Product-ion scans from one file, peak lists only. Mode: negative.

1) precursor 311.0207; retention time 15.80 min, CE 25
M/Z: 174.9555,267.0306,271.0279,274.9993,293.0098,294.0130,311.0207
int: 0.087,0.058,0.183,0.044,1.000,0.098,0.044

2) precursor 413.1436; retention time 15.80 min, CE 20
M/Z: 345.1553,346.1589,413.1434
int: 1.000,0.061,0.213

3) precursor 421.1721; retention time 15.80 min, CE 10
M/Z: 113.0234,175.0240,203.0011,352.8537,352.9373,353.8552,377.8513,421.1715
int: 0.015,0.018,0.029,0.107,0.011,0.009,0.022,1.000

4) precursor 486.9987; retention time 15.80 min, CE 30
M/Z: 113.0233,181.0497,203.0011,261.0068,262.0101,282.9887
int: 0.045,0.126,0.194,1.000,0.079,0.049

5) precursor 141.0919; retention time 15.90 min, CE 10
M/Z: 123.0811,125.0196,141.0919
int: 0.007,0.008,1.000

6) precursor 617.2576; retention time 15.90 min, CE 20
M/Z: 559.2975,617.2562
int: 0.250,1.000

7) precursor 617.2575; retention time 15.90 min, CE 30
M/Z: 559.2974,617.2583
int: 1.000,0.055

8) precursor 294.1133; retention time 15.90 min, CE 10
M/Z: 164.9273,285.1075,294.1129
int: 0.036,0.012,1.000

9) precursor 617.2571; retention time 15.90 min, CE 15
M/Z: 559.2983,617.2562
int: 0.026,1.000

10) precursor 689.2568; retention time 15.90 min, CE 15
M/Z: 643.2498,689.2552
int: 1.000,0.085

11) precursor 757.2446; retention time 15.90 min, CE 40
M/Z: 112.9855,118.9661,146.9611,174.9560
int: 0.040,0.083,1.000,0.824

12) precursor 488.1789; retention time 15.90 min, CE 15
M/Z: 113.0240,175.0247,284.9320,488.1793
int: 0.012,0.015,0.007,1.000

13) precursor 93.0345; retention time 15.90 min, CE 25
M/Z: 65.0395,93.0344
int: 0.025,1.000

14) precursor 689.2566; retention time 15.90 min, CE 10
M/Z: 643.2495,689.2550
int: 1.000,0.720

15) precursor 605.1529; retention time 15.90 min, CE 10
M/Z: 203.0014,204.0041,379.1606,537.1172,605.1520
int: 0.265,0.020,0.090,0.018,1.000

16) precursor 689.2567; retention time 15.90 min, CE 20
M/Z: 202.9875,643.2495
int: 0.059,1.000

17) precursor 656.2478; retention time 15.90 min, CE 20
M/Z: 113.0242,175.0246,304.9144,305.1504,350.0883,656.2462
int: 0.079,0.040,0.048,0.055,1.000,0.272

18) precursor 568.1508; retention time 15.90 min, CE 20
M/Z: 112.9850,113.0243,175.0246,237.0614,305.0855,392.1168,481.1177,568.1497
int: 0.052,0.132,0.087,0.037,0.206,0.060,0.836,1.000

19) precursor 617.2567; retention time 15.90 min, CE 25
M/Z: 559.2971,617.2560
int: 1.000,0.505

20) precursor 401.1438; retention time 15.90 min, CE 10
M/Z: 332.9599,383.1328,384.1364,401.1435
int: 0.007,0.152,0.021,1.000

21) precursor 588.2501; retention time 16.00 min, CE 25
M/Z: 96.9600,112.9851,113.0240,175.0243,193.0350,248.9604,304.9139,475.1599,588.2487
int: 0.112,0.014,0.027,0.010,0.006,0.005,0.032,0.006,1.000

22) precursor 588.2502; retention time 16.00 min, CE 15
M/Z: 304.9140,588.2487
int: 0.017,1.000

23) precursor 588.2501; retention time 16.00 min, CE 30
M/Z: 96.9600,113.0240,304.9140,588.2487
int: 0.506,0.030,0.027,1.000

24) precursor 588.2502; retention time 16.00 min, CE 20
M/Z: 96.9597,112.9851,113.0239,248.9602,304.9142,475.1583,588.2487
int: 0.018,0.006,0.011,0.005,0.027,0.005,1.000

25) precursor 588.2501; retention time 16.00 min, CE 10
M/Z: 588.2487
int: 1.000

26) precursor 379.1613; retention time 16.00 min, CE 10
M/Z: 379.1609
int: 1.000

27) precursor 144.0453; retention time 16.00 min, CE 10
M/Z: 80.9649,144.0452
int: 0.010,1.000

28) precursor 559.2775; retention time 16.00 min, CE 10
M/Z: 559.2067,559.2762
int: 0.008,1.000

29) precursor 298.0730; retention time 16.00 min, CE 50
M/Z: 57.0337,58.9953,72.9722,84.0448,87.0266,102.9851,141.9937,169.0298,170.0333,184.0043
int: 0.048,0.122,0.088,0.124,0.120,0.423,0.061,1.000,0.048,0.100

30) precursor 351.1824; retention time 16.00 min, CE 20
M/Z: 113.0241,174.9558,271.0614,271.0974,278.9046,283.1556,289.1814,292.9989,351.1817
int: 0.020,0.014,0.033,0.006,0.012,0.008,0.013,0.007,1.000

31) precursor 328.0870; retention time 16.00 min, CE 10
M/Z: 146.9230,174.9558,191.9465,192.9287,198.9359,259.9347,260.9157,281.8541,328.0863
int: 0.010,0.017,0.016,0.028,0.022,0.008,0.007,0.009,1.000

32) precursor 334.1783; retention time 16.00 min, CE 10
M/Z: 74.0247,193.0355,198.9362,255.0666,259.1456,289.9055,305.9000,316.8702,334.1776
int: 0.012,0.014,0.014,0.014,0.015,0.006,0.006,0.007,1.000

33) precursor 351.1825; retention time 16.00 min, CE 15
M/Z: 113.0240,174.9560,271.0613,278.9047,351.1817
int: 0.015,0.018,0.012,0.012,1.000

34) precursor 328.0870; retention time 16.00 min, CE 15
M/Z: 102.9332,146.9230,174.9558,191.9463,192.9286,197.9402,198.9361,248.1297,281.8523,294.1126,328.0861
int: 0.006,0.020,0.018,0.020,0.021,0.006,0.035,0.009,0.005,0.012,1.000

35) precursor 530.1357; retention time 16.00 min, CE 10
M/Z: 113.0241,175.0246,354.1019,530.1351
int: 0.009,0.015,0.122,1.000

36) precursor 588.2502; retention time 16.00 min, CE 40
M/Z: 96.9600,588.2489
int: 1.000,0.177

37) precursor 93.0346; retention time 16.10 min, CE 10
M/Z: 90.9041,93.0344
int: 0.009,1.000

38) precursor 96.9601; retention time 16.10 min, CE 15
M/Z: 69.0344,78.9589,95.0501,96.9600
int: 0.008,0.107,0.011,1.000

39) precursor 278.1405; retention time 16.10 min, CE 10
M/Z: 74.0246,278.1399
int: 0.021,1.000

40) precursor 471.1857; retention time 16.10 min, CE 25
M/Z: 113.0239,175.0242,177.0527,193.0349,295.1529,353.0853,403.1976,425.0768,453.1742,471.1847
int: 0.086,0.028,0.027,0.026,0.018,0.436,0.022,0.030,0.040,1.000

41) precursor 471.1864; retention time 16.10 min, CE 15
M/Z: 113.0243,175.0248,193.0353,295.1174,353.0856,403.1132,403.1627,403.1969,425.0771,425.1802,426.0803,471.1852
int: 0.022,0.023,0.011,0.008,0.018,0.006,0.017,0.018,0.086,0.009,0.006,1.000

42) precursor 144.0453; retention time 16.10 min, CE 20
M/Z: 80.9648,100.9333,144.0452
int: 0.013,0.006,1.000

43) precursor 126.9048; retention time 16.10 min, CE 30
M/Z: 55.0298,126.9048
int: 0.008,1.000

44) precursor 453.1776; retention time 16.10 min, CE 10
M/Z: 113.0239,175.0244,453.1760
int: 0.008,0.007,1.000

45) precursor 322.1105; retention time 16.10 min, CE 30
M/Z: 76.0224,201.0897,278.1197,322.1101
int: 1.000,0.327,0.079,0.159

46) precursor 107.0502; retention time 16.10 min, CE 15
M/Z: 106.9115,106.9430,107.0500
int: 0.010,0.009,1.000

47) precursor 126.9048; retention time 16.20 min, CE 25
M/Z: 55.0297,126.9048
int: 0.007,1.000

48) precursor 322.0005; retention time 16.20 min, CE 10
M/Z: 174.9556,322.0001
int: 0.013,1.000

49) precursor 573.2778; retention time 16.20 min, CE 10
M/Z: 573.2765
int: 1.000

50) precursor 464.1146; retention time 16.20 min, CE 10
M/Z: 113.0240,120.0123,175.0245,464.1138
int: 0.009,0.026,0.019,1.000

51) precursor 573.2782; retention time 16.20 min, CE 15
M/Z: 573.2767
int: 1.000

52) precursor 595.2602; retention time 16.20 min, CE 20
M/Z: 113.0239,595.2586
int: 0.007,1.000

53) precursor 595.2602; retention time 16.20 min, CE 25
M/Z: 113.0239,141.0165,174.9557,185.0427,229.0690,595.2585
int: 0.010,0.014,0.007,0.014,0.008,1.000

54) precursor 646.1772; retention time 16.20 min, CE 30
M/Z: 272.1294,470.1435
int: 0.089,1.000

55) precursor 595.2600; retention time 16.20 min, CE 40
M/Z: 101.0243,141.0168,185.0431,189.0768,229.0694,233.1031,273.0958,277.1295,317.1221,321.1557,365.1818,409.2082,497.2606,595.2585
int: 0.092,1.000,0.556,0.109,0.137,0.094,0.069,0.084,0.051,0.075,0.042,0.075,0.054,0.262

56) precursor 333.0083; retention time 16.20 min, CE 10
M/Z: 253.0506,257.0817,333.0076
int: 0.046,0.005,1.000

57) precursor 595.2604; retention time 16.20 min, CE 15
M/Z: 112.9853,595.2586
int: 0.005,1.000

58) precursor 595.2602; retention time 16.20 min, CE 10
M/Z: 595.2586
int: 1.000

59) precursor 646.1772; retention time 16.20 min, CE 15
M/Z: 269.1508,354.1273,470.1437,578.1190,646.1756
int: 0.017,0.015,0.316,0.018,1.000

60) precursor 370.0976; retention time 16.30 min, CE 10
M/Z: 302.0647,302.8992,325.0705,370.0974
int: 0.008,0.008,0.010,1.000

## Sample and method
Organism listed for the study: Homo sapiens
Study: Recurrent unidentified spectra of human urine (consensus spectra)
